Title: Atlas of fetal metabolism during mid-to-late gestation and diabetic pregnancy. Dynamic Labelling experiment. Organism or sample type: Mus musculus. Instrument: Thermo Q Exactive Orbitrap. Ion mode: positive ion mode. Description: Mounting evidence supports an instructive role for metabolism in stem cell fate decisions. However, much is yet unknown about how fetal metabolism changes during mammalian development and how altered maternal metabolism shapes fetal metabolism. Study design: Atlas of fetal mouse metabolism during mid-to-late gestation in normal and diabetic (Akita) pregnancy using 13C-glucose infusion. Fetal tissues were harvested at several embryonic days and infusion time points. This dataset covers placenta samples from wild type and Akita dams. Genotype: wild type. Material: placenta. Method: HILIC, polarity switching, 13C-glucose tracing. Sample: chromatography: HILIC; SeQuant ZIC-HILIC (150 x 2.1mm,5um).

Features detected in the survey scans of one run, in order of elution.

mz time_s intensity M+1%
214.0638 242 1.5e4 -
80.0250 242 1.3e4 -
98.9845 242 1.0e4 -
120.0853 245 9.2e4 -
120.0844 245 8.3e4 -
158.1227 245 7.5e4 -
212.1052 245 4.9e4 -
167.0832 245 4.2e4 -
246.1442 245 3.8e4 -
120.0866 245 2.8e4 -
102.0466 245 2.1e4 -
350.1200 245 2.1e4 -
315.2269 245 2.0e4 -
548.2951 245 1.8e4 -
255.1333 245 1.6e4 -
404.2168 245 1.4e4 -
148.0967 245 1.4e4 -
288.1545 245 1.3e4 -
77.0384 245 1.2e4 -
255.0905 245 1.1e4 -
121.0647 245 1.1e4 -
229.1540 249 8.3e4 -
206.1019 249 3.9e4 -
213.0938 249 3.8e4 -
289.1750 249 3.8e4 -
141.1132 249 2.3e4 -
164.0373 249 2.1e4 -
140.1067 249 1.7e4 -
110.0715 249 1.6e4 -
324.1280 252 5.2e4 -
138.0426 252 5.1e4 -
316.1359 252 4.4e4 -
208.1175 252 3.0e4 -
187.1074 252 2.6e4 -
362.0847 252 2.2e4 -
146.0266 252 2.0e4 -
217.1177 252 1.7e4 -
234.1845 252 1.4e4 -
85.0276 255 9.0e4 -
268.1395 255 6.9e4 -
144.1196 255 5.2e4 -
158.0812 255 4.7e4 -
144.0910 255 3.8e4 -
221.0915 255 3.8e4 -
176.0656 255 3.4e4 -
361.1379 255 3.0e4 -
180.1015 255 2.7e4 -
370.2321 255 2.6e4 -
203.0810 255 2.3e4 -
217.0676 258 8.1e4 -
186.0870 258 5.6e4 -
144.1109 258 5.5e4 -
204.1539 258 4.1e4 -
133.0987 258 3.0e4 -
134.1060 258 2.8e4 -
162.1120 258 2.7e4 -
156.0764 258 1.5e4 -
312.1099 262 4.2e4 -
256.0960 262 3.9e4 -
241.0788 265 7.1e4 -
198.0870 265 5.4e4 -
184.0575 268 9.2e4 -
146.0596 268 7.7e4 -
347.2163 268 7.3e4 -
76.0762 268 7.2e4 -
287.1956 268 4.9e4 -
102.0539 278 8.5e4 -
102.0553 296 9.3e4 -
220.1173 308 9.5e4 -
144.9820 308 5.9e4 -
184.0713 308 4.1e4 -
310.1388 308 3.2e4 -
146.9801 308 2.6e4 -
678.2893 308 2.4e4 -
193.1332 308 2.4e4 -
239.1384 312 8.9e4 14
162.0759 312 8.6e4 -
88.0761 312 8.2e4 -
244.0786 312 8.0e4 -
172.1328 312 6.6e4 -
213.1229 312 5.4e4 -
279.0925 312 5.0e4 -
172.1157 312 5.0e4 17
295.1278 312 4.9e4 20
365.2060 312 4.2e4 -
199.0632 312 2.8e4 -
194.1019 312 2.7e4 -
141.1132 312 2.6e4 -
257.1239 312 2.5e4 -
353.2058 312 2.4e4 -
221.0917 312 2.4e4 -
236.0723 312 2.0e4 -
282.2782 312 1.9e4 -
283.1645 312 1.4e4 -
203.1022 312 1.3e4 -
110.0966 312 1.2e4 -
135.1013 312 1.2e4 -
219.1739 312 1.2e4 -
188.0547 312 1.1e4 -
141.0544 312 9.9e3 -
256.1031 312 9.4e3 -
292.1280 312 8.6e3 -
159.1126 312 8.5e3 -
371.0225 312 8.1e3 -
292.1742 312 7.3e3 -
81.0704 312 7.3e3 -
183.1012 312 6.1e3 -
186.0758 315 7.5e4 -
383.2164 315 4.7e4 -
182.0480 315 4.2e4 -
186.1233 315 3.6e4 -
86.0605 315 3.5e4 -
190.1071 315 3.3e4 -
146.0267 315 3.2e4 -
266.0741 315 3.1e4 -
174.9977 315 3.1e4 -
120.0656 315 3.1e4 -
194.1172 315 2.8e4 -
168.0654 315 2.5e4 -
455.1794 315 2.5e4 -
487.1769 315 2.4e4 -
158.0269 315 2.2e4 -
170.1172 315 2.1e4 -
177.0755 315 1.9e4 -
113.0599 315 1.9e4 -
123.0551 315 1.8e4 -
203.0523 315 1.8e4 -
114.0663 315 1.8e4 -
396.9149 315 1.8e4 -
448.0848 315 1.7e4 -
163.1326 315 1.7e4 -
174.0758 315 1.6e4 -
136.0616 315 1.5e4 -
113.0479 315 1.3e4 -
84.0449 315 1.2e4 -
369.0224 315 1.2e4 -
209.0553 315 1.1e4 -
275.0730 315 1.1e4 -
216.0295 315 1.1e4 -
234.1846 315 1.0e4 -
298.0959 315 1.0e4 -
213.0869 315 1.0e4 -
184.1328 315 9.6e3 -
339.3442 315 9.0e3 -
153.0906 315 8.2e3 -
143.0394 315 7.5e3 -
224.1272 315 7.2e3 -
96.0448 315 6.6e3 -
171.1376 315 6.6e3 -
267.0580 318 8.9e4 11
213.0939 318 4.4e4 -
204.1332 318 4.3e4 -
294.1804 318 3.4e4 -
158.0445 318 3.1e4 -
112.1164 318 3.1e4 -
112.1083 318 2.8e4 -
230.1380 318 2.7e4 -
313.1749 318 2.5e4 -
126.0549 318 2.4e4 -
228.1227 318 2.4e4 -
245.0762 318 1.9e4 -
212.1114 318 1.8e4 -
156.0652 318 1.6e4 -
154.0860 318 1.5e4 -
192.1016 318 1.4e4 -
123.0805 318 1.4e4 -
220.1326 318 1.4e4 -
144.1382 318 1.2e4 -
236.1485 318 1.2e4 -
256.1284 318 1.1e4 -
322.1855 318 1.1e4 -
153.1020 318 5.0e3 -
274.1389 322 7.0e4 -
212.1034 322 4.1e4 -
175.0711 322 3.9e4 -
74.0242 322 3.6e4 -
154.0972 322 3.5e4 -
166.1072 322 2.6e4 -
180.1015 322 2.5e4 -
212.1082 322 2.2e4 -
197.0532 322 1.5e4 -
154.0441 322 1.1e4 -
164.0915 322 9.4e3 -
261.1802 322 7.3e3 -
279.1260 322 6.4e3 -
282.0828 322 6.2e3 -
158.1174 325 7.5e4 -
227.1133 325 3.9e4 -
81.0452 325 3.6e4 -
129.1021 325 1.4e4 -
88.0397 325 9.0e3 -
121.1011 325 6.8e3 -
94.0654 325 5.8e3 -
341.1728 325 4.9e3 -
212.1053 328 6.8e4 -
162.0499 328 5.8e4 -
212.0846 328 5.8e4 -
121.0317 328 3.8e4 -
260.1121 328 3.3e4 -
155.0102 328 3.0e4 -
